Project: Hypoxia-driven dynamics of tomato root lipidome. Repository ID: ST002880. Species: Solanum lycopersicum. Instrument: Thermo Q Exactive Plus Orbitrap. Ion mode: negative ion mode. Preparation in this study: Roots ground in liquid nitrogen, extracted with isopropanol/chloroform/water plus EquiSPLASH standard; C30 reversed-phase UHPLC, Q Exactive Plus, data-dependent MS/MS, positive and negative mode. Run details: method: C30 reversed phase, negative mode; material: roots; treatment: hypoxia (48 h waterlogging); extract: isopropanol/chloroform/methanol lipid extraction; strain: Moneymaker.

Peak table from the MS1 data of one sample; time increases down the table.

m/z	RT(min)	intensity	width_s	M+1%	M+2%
221.8782	22.01	1.9e5	9	-	-
218.8773	22.01	1.8e5	9	-	-
190.8875	22.01	1.1e5	12	-	-
162.8923	22.01	9.8e4	21	-	-
184.8889	22.01	9.0e4	10	10	59
160.8915	22.01	7.6e4	13	-	-
112.9803	22.03	1.6e5	15	-	-
187.8879	22.03	9.3e4	9	-	-
188.8869	22.03	8.9e4	9	-	-
333.8558	22.05	7.9e4	10	-	-
330.8568	22.05	7.6e4	16	-	-
335.8558	22.05	7.6e4	7	-	-
134.8933	22.07	5.4e5	9	-	-
200.8581	22.07	2.5e5	7	-	-
259.9005	22.07	1.8e5	6	-	-
136.8903	22.07	1.6e5	15	-	-
336.8554	22.07	1.5e5	6	13	34
334.8545	22.07	8.7e4	16	-	-
212.8489	22.07	8.6e4	11	-	-
274.8957	22.07	8.2e4	5	-	-
256.9061	22.07	7.1e4	7	-	-
826.6321	22.08	8.4e4	13	60	-
843.6357	22.08	6.8e4	10	-	-
113.9875	22.12	5.4e5	11	-	-
895.6666	22.12	1.1e5	9	70	27
113.0229	22.13	2.0e5	6	-	-
158.9896	22.13	9.8e4	38	-	-
112.9443	22.14	1.2e5	4	-	-
112.9804	22.15	1.7e5	15	-	-
100.9245	22.15	1.6e5	14	10	-
156.9799	22.16	5.1e5	19	5	13
694.6355	22.16	2.4e5	7	47	13
160.9173	22.17	2.2e5	19	-	-
130.9277	22.17	1.5e5	19	-	-
146.9264	22.17	6.7e4	19	-	-
142.9278	22.18	3.2e5	19	-	-
101.9322	22.18	2.2e5	19	7	-
213.9101	22.18	1.8e5	18	-	-
210.9158	22.18	1.0e5	18	-	-
930.7252	22.18	7.0e4	11	62	19
158.9673	22.18	6.9e4	11	-	-
113.9875	22.20	5.2e5	12	-	-
114.9326	22.20	2.5e5	19	-	-
131.9143	22.20	1.4e5	19	-	-
112.9804	22.20	1.3e5	10	-	-
114.9884	22.20	1.2e5	42	-	-
113.9248	22.21	3.5e5	19	-	-
118.9351	22.21	6.6e4	21	16	-
113.0238	22.22	1.1e5	8	-	-
117.9272	22.24	5.4e5	9	-	-
133.9223	22.24	3.2e5	19	10	-
838.6291	22.24	2.9e5	7	53	19
118.9228	22.24	2.3e5	10	-	-
117.9177	22.24	2.2e5	19	-	-
112.9802	22.24	1.5e5	11	-	-
118.9255	22.24	1.4e5	19	-	-
146.9206	22.24	1.3e5	8	-	-
271.0160	22.24	1.1e5	11	-	-
668.6200	22.24	1.1e5	7	42	16
134.9205	22.24	9.9e4	16	-	-
294.9502	22.24	6.9e4	11	-	-
792.6334	22.25	2.3e5	4	56	13
724.6461	22.26	4.6e5	6	48	13
145.0494	22.26	2.0e5	14	-	-
138.0184	22.26	1.5e5	95	-	-
197.9624	22.26	7.2e4	22	-	-
112.9896	22.26	6.7e4	7	-	-
261.9140	22.29	9.3e4	24	-	-
996.7719	22.29	6.8e4	8	-	-
146.9223	22.34	1.5e5	23	-	-
228.9053	22.34	1.2e5	26	-	-
883.6667	22.45	3.4e5	12	59	19
103.0385	22.45	1.0e5	2	-	-
898.6988	22.45	7.5e4	9	-	-
132.9221	22.47	2.2e5	4	-	-
113.0228	22.56	1.4e5	4	-	-
112.9800	22.56	1.1e5	13	-	-
712.6461	22.59	4.3e5	8	46	11
145.0494	22.59	2.0e5	4	-	-
780.6333	22.59	1.3e5	7	43	11
138.0184	22.59	1.1e5	9	11	-
113.0234	22.60	1.5e5	3	-	-
637.5565	22.61	7.2e4	11	57	15
113.0227	22.62	1.6e5	3	-	-
112.9803	22.64	1.3e5	8	-	-
117.9176	22.65	1.9e5	6	-	-
112.9460	22.67	1.7e5	5	-	-
585.5250	22.67	1.0e5	26	57	-
158.9674	22.67	8.2e4	10	-	-
200.8581	22.69	1.5e5	22	-	-
336.8554	22.69	1.0e5	22	-	-
258.9006	22.70	4.2e5	20	-	-
159.9777	22.71	3.6e5	25	-	-
117.9272	22.72	5.9e5	24	-	-
160.9727	22.72	3.0e5	25	4	5
792.6333	22.72	2.5e5	9	52	14
160.9172	22.72	2.3e5	24	-	-
838.6231	22.72	2.3e5	9	60	25
131.9143	22.72	1.4e5	24	-	-
136.8903	22.72	1.3e5	22	-	-
259.9005	22.72	1.1e5	18	-	-
127.0386	22.72	6.7e4	4	-	-
156.9799	22.75	5.1e5	25	4	13
134.8933	22.75	4.0e5	22	-	-
133.9223	22.75	3.7e5	23	10	-
114.9326	22.75	2.5e5	19	-	-
113.0230	22.75	2.3e5	9	-	-
101.9322	22.75	2.2e5	23	-	-
219.8780	22.75	1.8e5	24	-	-
112.9801	22.75	1.8e5	15	-	-
871.6666	22.75	1.3e5	9	59	20
103.0386	22.75	1.3e5	52	-	-
147.9200	22.75	9.5e4	80	-	-
657.5829	22.75	8.7e4	8	48	-
162.8923	22.75	8.6e4	24	-	-
571.5092	22.77	8.2e4	23	49	-
189.9202	22.78	2.7e5	26	-	-
231.9312	22.78	1.4e5	32	-	-
130.9277	22.78	1.4e5	24	-	-
334.8545	22.78	6.7e4	20	-	-
142.9277	22.79	3.4e5	20	-	-
117.9176	22.79	2.4e5	9	-	-
213.9100	22.79	2.2e5	24	-	-
100.9244	22.79	1.8e5	15	11	14
138.0184	22.79	1.5e5	32	-	-
845.6508	22.79	1.2e5	10	51	18
145.9300	22.79	1.2e5	25	-	-
210.9157	22.79	1.1e5	22	-	-
294.9501	22.79	1.1e5	18	-	-
117.9236	22.79	8.6e4	23	-	-
158.9683	22.79	6.8e4	14	-	-
187.8879	22.79	6.6e4	21	-	-
433.3685	22.81	4.8e5	27	-	-
118.9351	22.81	9.4e4	22	-	-
134.9205	22.81	8.9e4	23	-	-
190.8875	22.81	8.8e4	23	-	-
333.8558	22.81	6.9e4	19	-	-
145.0494	22.84	2.2e5	29	-	-
224.8797	22.84	1.4e5	22	-	-
112.9447	22.85	1.6e5	6	-	-
113.0222	22.85	1.5e5	6	-	-
434.3719	22.85	1.5e5	28	-	-
118.9254	22.85	1.3e5	25	-	-
271.0159	22.85	1.2e5	24	-	-
197.9623	22.85	8.8e4	24	-	-
220.8769	22.87	2.2e5	23	-	-
216.8790	22.87	1.6e5	24	-	-
117.9176	22.88	2.2e5	6	-	-
112.9874	22.88	1.3e5	31	-	-
221.8782	22.88	1.2e5	21	-	-
113.9875	22.90	5.5e5	5	-	-
248.9602	22.90	2.1e5	25	6	-
100.9245	22.90	1.7e5	10	-	-
218.8773	22.90	1.1e5	22	-	-
113.9248	22.90	3.7e5	24	-	-
118.9228	22.90	2.6e5	22	-	-
112.9806	22.90	1.6e5	12	-	-
114.9884	22.90	1.2e5	24	-	-
814.6330	22.90	1.2e5	7	55	16
159.8928	22.90	6.7e4	25	-	-
222.8776	22.91	2.7e5	24	-	-
158.9895	22.91	1.0e5	19	-	-
822.6440	22.95	5.1e5	7	52	14
868.6337	22.95	2.8e5	7	60	22
114.9326	22.95	2.1e5	5	-	-
117.9176	22.95	2.1e5	2	-	-
146.9264	22.95	8.0e4	22	-	-
127.0386	22.95	6.9e4	12	-	-
180.9722	22.96	7.1e4	28	-	-
679.5670	22.98	2.2e5	8	49	14
928.7009	22.98	1.9e5	8	55	18
763.6032	22.99	9.7e4	5	67	21
599.5408	23.00	3.5e5	7	40	9
112.9803	23.02	1.2e5	7	-	-
663.5722	23.02	8.4e4	7	48	-
112.9804	23.03	9.3e4	9	-	-
112.9459	23.07	9.0e4	5	-	-
113.0229	23.09	1.1e5	2	-	-
228.9053	23.10	1.6e5	38	-	-
132.9221	23.13	2.9e5	4	-	-
145.0494	23.13	1.9e5	3	-	-
840.6466	23.14	8.5e4	17	-	-
983.7317	23.19	6.8e4	8	67	23
145.0494	23.20	1.9e5	8	-	-
146.9222	23.20	1.5e5	43	-	-
116.9194	23.22	1.1e5	5	-	-
117.9349	23.23	1.2e5	4	-	-
117.9349	23.29	2.8e5	4	-	-
726.6619	23.29	1.4e5	7	52	13
852.6472	23.29	1.3e5	11	60	16
755.6557	23.31	2.0e5	6	48	15
112.9445	23.31	1.1e5	7	-	-
116.9194	23.31	5.8e5	8	-	-
113.0227	23.31	1.9e5	2	-	-
600.5443	23.32	1.3e5	13	23	-
100.9244	23.32	1.3e5	6	-	-
158.9897	23.32	9.3e4	12	-	-
112.9874	23.33	1.6e5	23	-	-
113.9875	23.36	5.8e5	11	-	-
112.9455	23.36	1.9e5	4	-	-
